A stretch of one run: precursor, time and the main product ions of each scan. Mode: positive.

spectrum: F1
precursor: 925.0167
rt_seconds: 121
ms2:
  923.010: 39
  922.007: 100
  789.990: 8
  677.976: 6

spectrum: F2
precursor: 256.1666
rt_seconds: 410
ms2:
  184.073: 25
  175.061: 57
  172.076: 94
  159.067: 100
  130.067: 33

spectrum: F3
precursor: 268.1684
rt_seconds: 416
ms2:
  268.168: 100
  225.109: 4
  224.102: 7
  211.097: 10
  210.090: 41
  198.087: 6
  197.081: 5
  196.075: 10
  185.082: 13
  184.074: 25
  183.066: 13
  177.044: 6
  173.077: 3
  172.073: 16
  168.080: 8
  160.070: 6
  159.067: 21
  158.059: 8

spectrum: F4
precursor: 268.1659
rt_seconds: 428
ms2:
  268.168: 12
  200.104: 11
  199.095: 7
  198.089: 20
  186.089: 20
  185.082: 39
  184.075: 100
  173.081: 17
  172.073: 42
  168.077: 13
  160.071: 12
  159.067: 53

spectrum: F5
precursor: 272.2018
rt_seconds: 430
ms2:
  272.202: 100
  270.185: 33
  186.089: 4
  185.082: 9
  184.076: 16
  173.081: 4
  172.076: 16
  168.079: 2
  160.072: 4
  159.068: 30

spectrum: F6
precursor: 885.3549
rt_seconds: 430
ms2:
  885.351: 16
  618.182: 10
  617.179: 52
  616.175: 100
  615.191: 5
  614.180: 12

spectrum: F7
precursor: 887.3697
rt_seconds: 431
ms2:
  887.374: 14
  618.182: 10
  617.180: 42
  616.177: 100
  614.178: 7
  557.164: 5

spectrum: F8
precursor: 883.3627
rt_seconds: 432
ms2:
  634.169: 4
  618.177: 5
  617.179: 24
  616.177: 100
  615.188: 6
  614.181: 15
  557.160: 6

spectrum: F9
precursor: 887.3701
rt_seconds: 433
ms2:
  887.369: 20
  885.356: 5
  618.179: 9
  617.181: 40
  616.177: 100
  614.182: 9
  557.166: 5

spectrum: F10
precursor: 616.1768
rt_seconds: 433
ms2:
  616.175: 100
  614.181: 11
  559.161: 11
  558.168: 35
  557.163: 77
  555.167: 8
  499.168: 4
  498.150: 8

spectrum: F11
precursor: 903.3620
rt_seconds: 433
ms2:
  903.367: 25
  901.376: 5
  634.218: 4
  618.176: 16
  617.180: 45
  616.177: 100
  614.180: 13
  557.169: 5

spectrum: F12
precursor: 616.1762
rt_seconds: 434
ms2:
  616.177: 100
  614.181: 8
  559.167: 4
  558.164: 16
  557.164: 58
  555.163: 4
  543.135: 3
  542.128: 3
  499.156: 3
  498.146: 8
  294.180: 2

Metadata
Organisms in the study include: Pseudomonas, Stenotrophomonas, Achromobacter
MS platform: maXis
Run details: material: bacterial culture; health: cystic fibrosis lung isolate
Title: MicrobialIsolates CFlungs
